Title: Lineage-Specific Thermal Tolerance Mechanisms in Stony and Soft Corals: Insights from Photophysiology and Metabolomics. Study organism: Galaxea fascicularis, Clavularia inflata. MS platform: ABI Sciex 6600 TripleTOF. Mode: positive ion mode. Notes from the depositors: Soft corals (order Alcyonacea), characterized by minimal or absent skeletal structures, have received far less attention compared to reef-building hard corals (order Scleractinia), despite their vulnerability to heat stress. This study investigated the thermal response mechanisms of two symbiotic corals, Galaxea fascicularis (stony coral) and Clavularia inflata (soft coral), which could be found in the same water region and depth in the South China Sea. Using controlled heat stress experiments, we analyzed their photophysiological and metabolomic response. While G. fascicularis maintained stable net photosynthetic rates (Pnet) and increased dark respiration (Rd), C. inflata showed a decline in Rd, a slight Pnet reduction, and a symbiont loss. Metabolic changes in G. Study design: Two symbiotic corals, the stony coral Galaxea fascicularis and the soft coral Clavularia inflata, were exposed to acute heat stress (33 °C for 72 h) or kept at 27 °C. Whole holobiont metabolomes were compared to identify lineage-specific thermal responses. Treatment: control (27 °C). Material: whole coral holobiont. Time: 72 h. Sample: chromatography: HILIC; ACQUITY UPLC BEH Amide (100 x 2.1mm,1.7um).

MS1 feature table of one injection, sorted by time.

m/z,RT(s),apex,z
172.097,301,2.0e6,-
250.054,301,1.5e6,-
212.128,301,1.3e6,-
410.276,302,3.5e6,-
175.098,302,1.6e6,-
285.144,302,1.4e6,-
804.330,302,1.1e6,-
123.092,302,1.1e6,-
115.087,302,1.2e7,-
85.028,302,1.2e7,-
277.089,302,7.8e6,-
318.116,302,6.8e6,-
164.093,302,1.6e6,-
201.087,302,1.2e6,-
145.049,303,3.6e6,-
325.131,303,3.2e6,-
205.121,303,2.9e6,-
423.308,303,2.8e6,-
190.107,303,2.0e6,-
246.082,303,1.7e6,-
168.063,303,1.2e6,-
361.161,304,3.7e6,-
122.071,304,3.4e6,-
402.260,304,3.1e6,-
398.374,304,2.6e6,-
109.076,304,2.1e6,-
192.079,304,2.1e6,-
160.123,304,1.8e6,-
274.103,304,7.3e6,-
118.086,304,6.9e6,-
244.167,304,6.8e6,-
273.144,304,1.9e6,-
85.040,304,1.6e6,-
163.073,304,1.5e6,-
200.032,304,1.5e6,-
163.098,304,1.5e6,-
541.222,304,1.4e6,-
150.077,304,1.2e6,-
177.066,305,1.8e6,-
244.129,305,1.2e6,-
665.266,306,5.9e6,-
679.282,306,5.5e6,-
126.077,306,4.5e6,-
130.086,306,4.1e6,-
180.077,306,4.0e6,-
146.071,306,2.1e6,-
87.055,306,1.8e6,-
80.050,306,1.7e6,-
162.084,306,1.7e6,-
136.087,306,1.5e6,-
240.003,306,1.2e6,-
203.103,306,2.9e6,-
276.155,306,2.5e6,-
214.144,306,1.9e6,-
149.082,306,1.6e6,-
113.071,306,1.5e6,-
202.108,306,1.5e6,-
115.050,306,1.3e6,-
188.128,306,1.2e6,-
228.145,307,7.6e6,-
101.071,307,4.5e6,-
204.106,307,3.9e6,-
90.055,307,3.8e6,-
164.080,307,2.5e6,-
196.096,307,2.0e6,-
472.254,307,1.6e6,-
173.082,307,1.3e6,-
301.139,308,8.0e6,-
162.067,308,2.6e6,-
206.139,308,2.6e6,-
220.129,308,2.4e6,-
429.187,308,1.5e6,-
114.066,308,1.2e6,-
184.133,308,1.2e6,-
245.149,308,4.8e6,-
71.060,308,2.6e6,-
87.044,310,1.0e7,-
193.020,310,3.5e6,-
333.213,310,2.5e6,-
101.095,310,1.6e6,-
100.087,310,1.3e6,-
159.067,310,1.3e6,-
104.071,310,1.1e7,-
86.060,310,8.6e6,-
156.113,310,7.4e6,-
71.061,310,4.4e6,-
247.004,310,1.6e6,-
88.087,311,4.9e6,-
126.077,312,5.7e6,-
289.139,312,5.1e6,-
196.133,313,5.4e6,-
162.083,313,3.7e6,-
112.062,313,2.8e6,-
554.235,313,2.6e6,-
415.171,313,2.0e6,-
126.066,313,1.2e6,-
433.182,313,1.2e6,-
282.014,313,1.1e6,-
384.177,314,1.7e6,-
790.314,314,1.6e6,-
160.111,314,1.3e6,-
118.086,314,8.2e6,-
160.088,314,7.2e6,-
116.071,314,5.2e6,-
190.107,314,3.2e6,-
163.073,314,2.1e6,-
198.112,314,1.2e6,-
171.113,314,1.1e6,-
212.128,315,9.3e6,-
665.267,315,7.3e6,1
679.282,315,6.8e6,1
144.066,315,5.0e6,-
206.113,315,2.0e6,-
177.066,315,1.9e6,-
165.057,315,1.8e6,-
804.330,315,1.6e6,-
429.186,315,1.5e6,-
186.078,315,1.4e6,-
85.051,315,1.4e6,-
173.082,315,1.4e6,-
125.025,315,1.1e6,-
178.107,316,7.0e6,-
112.062,316,2.8e6,-
117.066,316,1.5e6,-
170.118,316,1.3e6,-
223.041,316,1.2e6,-
173.092,316,1.2e6,-
239.139,316,4.6e6,-
120.102,316,4.3e6,-
256.154,316,2.7e6,-
192.102,316,2.2e6,-
285.192,316,2.1e6,-
112.051,316,1.3e6,-
182.081,317,1.0e7,-
200.128,317,4.7e6,-
189.123,317,2.2e6,-
141.102,317,2.0e6,-
173.128,317,1.1e6,-
186.089,318,1.1e7,-
225.123,318,3.5e6,-
154.074,318,3.0e6,-
144.982,318,2.3e6,-
155.082,318,1.3e6,-
171.066,318,1.2e6,-
218.150,318,1.1e6,-
102.091,318,1.1e7,-
216.098,318,1.0e7,-
163.110,318,7.3e6,-
224.059,318,4.4e6,-
184.071,318,2.2e6,-
130.086,318,1.7e6,-
182.117,318,1.7e6,-
393.297,318,1.7e6,-
481.314,318,1.6e6,-
140.082,318,1.1e6,-
101.079,319,1.1e7,-
184.094,319,3.0e6,-
258.108,319,1.6e6,-
437.153,319,1.3e6,-
409.014,320,2.2e6,-
266.031,320,1.4e6,-
98.096,320,1.4e7,1
498.178,320,1.2e7,1
168.063,320,1.1e7,-
190.045,320,7.8e6,-
147.078,320,7.8e6,-
230.082,320,5.6e6,-
647.224,320,4.9e6,1
496.144,320,4.5e6,1
502.149,320,4.5e6,-
503.150,320,3.8e6,-
641.218,320,3.1e6,1
148.097,320,2.6e6,-
504.149,320,2.2e6,-
481.169,320,2.2e6,-
183.149,320,2.1e6,-
669.205,320,1.9e6,-
218.139,320,1.8e6,-
208.100,320,1.8e6,-
438.128,320,1.8e6,-
329.058,320,1.1e6,-
625.242,321,8.7e6,1
303.155,321,7.7e6,1
474.176,321,7.7e6,1
198.053,321,5.6e6,-
480.181,321,5.5e6,-
341.168,321,5.4e6,1
351.084,321,5.0e6,-
329.102,321,4.7e6,-
351.101,321,3.8e6,1
480.166,321,3.8e6,-
198.112,321,3.2e6,-
72.081,321,3.1e6,-
183.113,321,2.5e6,-
663.201,321,2.3e6,1
329.119,321,2.3e6,-
422.151,321,1.6e6,-
609.164,321,1.4e6,-
514.156,321,1.3e6,-
502.164,322,3.0e6,-
96.081,322,1.3e6,-
384.177,322,1.3e6,-
164.128,322,6.1e6,-
233.113,322,3.2e6,-
301.139,322,2.3e6,-
80.050,322,2.3e6,-
101.073,322,1.2e6,-
170.117,322,1.1e6,-
98.060,323,3.7e6,-
244.049,323,3.3e6,-
423.137,323,1.8e6,-
146.075,324,1.2e7,-
132.077,324,1.1e7,-
196.133,324,9.1e6,1
400.172,324,1.1e6,-
168.077,324,1.1e6,-
219.098,324,2.1e6,-
142.050,324,1.3e6,-
98.071,325,6.1e6,-
190.107,325,5.6e6,-
274.104,325,3.6e6,-
182.092,325,2.1e6,-
298.137,325,1.7e6,-
186.103,325,1.1e6,-
194.117,326,7.9e6,-
214.130,326,6.7e6,-
183.062,326,5.4e6,-
160.088,326,5.1e6,-
97.076,326,3.4e6,-
100.072,326,1.8e6,-
276.155,326,1.6e6,-
205.044,326,1.3e6,-
177.114,326,1.3e6,-
297.185,326,1.1e6,-
250.054,326,2.8e6,-
214.108,326,1.8e6,-
113.071,326,1.8e6,-
201.123,326,1.6e6,-
199.098,326,1.4e6,-
118.086,327,1.1e7,1
148.043,327,8.2e6,-
83.060,327,7.5e6,-
126.077,327,6.7e6,-
110.071,327,4.8e6,-
96.056,327,4.3e6,-
125.082,327,2.8e6,-
149.082,327,2.6e6,-
163.098,327,2.1e6,-
216.123,327,2.0e6,-
201.087,327,2.0e6,-
186.112,327,1.8e6,-
136.087,327,1.7e6,-
162.084,327,1.6e6,-
159.067,327,1.5e6,-
99.067,327,1.5e6,-
272.035,327,1.4e6,-
96.044,327,1.3e6,-
127.073,327,1.2e6,-
291.130,328,6.6e6,1
76.076,328,6.2e6,-
254.161,328,5.3e6,-
124.087,328,3.6e6,-
111.067,328,3.2e6,-
244.166,328,1.9e6,-
175.098,328,1.9e6,-
200.093,328,1.7e6,-
142.086,328,1.5e6,-
177.077,328,1.3e6,-
228.124,328,1.2e6,-
158.071,328,1.2e6,-
306.155,328,3.7e6,-
114.103,328,2.5e6,-
160.133,328,2.2e6,-
447.197,328,1.6e6,-
202.072,328,1.2e6,-
152.074,329,5.9e6,-
183.076,329,3.6e6,-
377.138,329,1.7e6,-
291.166,329,1.4e6,-
85.028,330,9.3e6,-
173.092,330,4.9e6,-
182.117,330,4.3e6,-
196.097,330,2.5e6,-
174.077,330,1.7e6,-
258.108,330,1.3e6,-
136.062,330,1.2e6,-
408.043,330,1.1e6,-
177.126,330,1.1e7,-
85.040,330,1.5e6,-
71.050,330,1.4e6,-
97.076,331,3.0e6,-
229.168,331,3.0e6,-
175.108,332,4.7e6,-
258.145,332,3.7e6,-
292.114,332,3.2e6,-
181.097,332,2.1e6,-
117.066,332,2.1e6,-
158.081,332,1.7e6,-
186.077,332,1.5e6,-
100.039,332,1.3e6,-
86.060,332,2.2e6,-
141.066,332,1.6e6,-
104.071,333,5.8e6,-
208.118,333,1.2e6,-
259.129,333,1.2e6,-
365.105,334,8.4e6,-
118.086,334,6.3e6,-
126.077,334,5.5e6,-
160.088,334,4.7e6,-
232.110,334,2.9e6,-
234.121,334,2.9e6,-
415.171,334,2.8e6,-
554.234,334,2.6e6,1
429.187,334,2.6e6,-
397.161,334,2.1e6,-
383.145,334,1.9e6,-
400.172,334,1.5e6,-
414.187,334,1.5e6,-
384.176,334,1.3e6,-
447.197,334,1.2e6,-
172.133,334,1.1e7,-
120.066,334,6.0e6,-
212.139,334,5.5e6,-
540.219,334,3.8e6,1
102.066,334,2.4e6,-
381.079,334,2.2e6,-
549.219,334,1.9e6,-
172.085,334,1.6e6,-
790.315,334,1.3e6,-
126.066,334,1.2e6,-
248.139,335,5.0e6,1
153.066,335,1.2e6,-
230.114,336,3.3e6,-
186.100,336,1.9e6,-
212.128,336,1.8e6,-
439.111,336,1.5e6,-
129.066,336,1.3e6,-
169.097,336,1.1e6,-
344.218,336,1.1e7,1
288.131,336,9.0e6,-
341.110,336,4.2e6,-
244.142,336,3.7e6,-
243.098,336,3.0e6,-
111.055,336,2.9e6,-
75.789,336,2.4e6,-
84.081,336,2.0e6,-
295.153,336,2.0e6,-
199.108,336,2.0e6,-
804.330,336,1.7e6,-
329.151,336,1.2e6,-
99.055,337,4.9e6,-
113.071,337,2.4e6,-
145.108,337,2.1e6,-
221.993,337,1.3e6,-
140.093,337,1.1e6,-
126.077,338,6.5e6,-
131.082,338,5.3e6,1
264.134,338,1.8e6,-
208.100,338,1.8e6,-
102.091,338,4.8e6,-
186.112,338,4.7e6,-
217.155,338,3.7e6,-
164.093,338,1.7e6,-
148.087,338,1.5e6,-
187.144,338,1.1e6,-
200.032,339,1.4e7,-
627.154,339,1.3e7,1
218.150,339,6.2e6,-
256.106,339,5.4e6,-
703.223,339,3.4e6,1
717.238,339,3.3e6,1
201.123,339,2.1e6,-
578.175,339,1.9e6,-
606.224,339,1.5e6,-
587.175,339,1.4e6,-
112.087,339,1.4e6,-
193.120,339,1.4e6,-
453.127,339,1.3e6,-
111.092,339,1.1e6,-
96.044,339,1.1e6,-
94.930,339,1.2e7,-
198.112,339,1.1e7,1
182.078,339,3.2e6,-
109.076,339,2.6e6,-
665.110,339,1.2e6,-
182.118,340,4.7e6,-
176.092,341,9.7e6,1
314.787,341,6.0e6,-
452.700,341,3.7e6,-
96.928,341,2.1e6,-
131.129,341,2.1e6,-
316.785,341,2.1e6,-
590.612,341,2.1e6,-
94.930,341,1.3e7,-
289.139,341,8.7e6,1
171.076,341,8.1e6,-
370.754,341,4.5e6,-
508.666,341,2.4e6,-
372.752,341,2.0e6,-
412.765,341,1.9e6,-
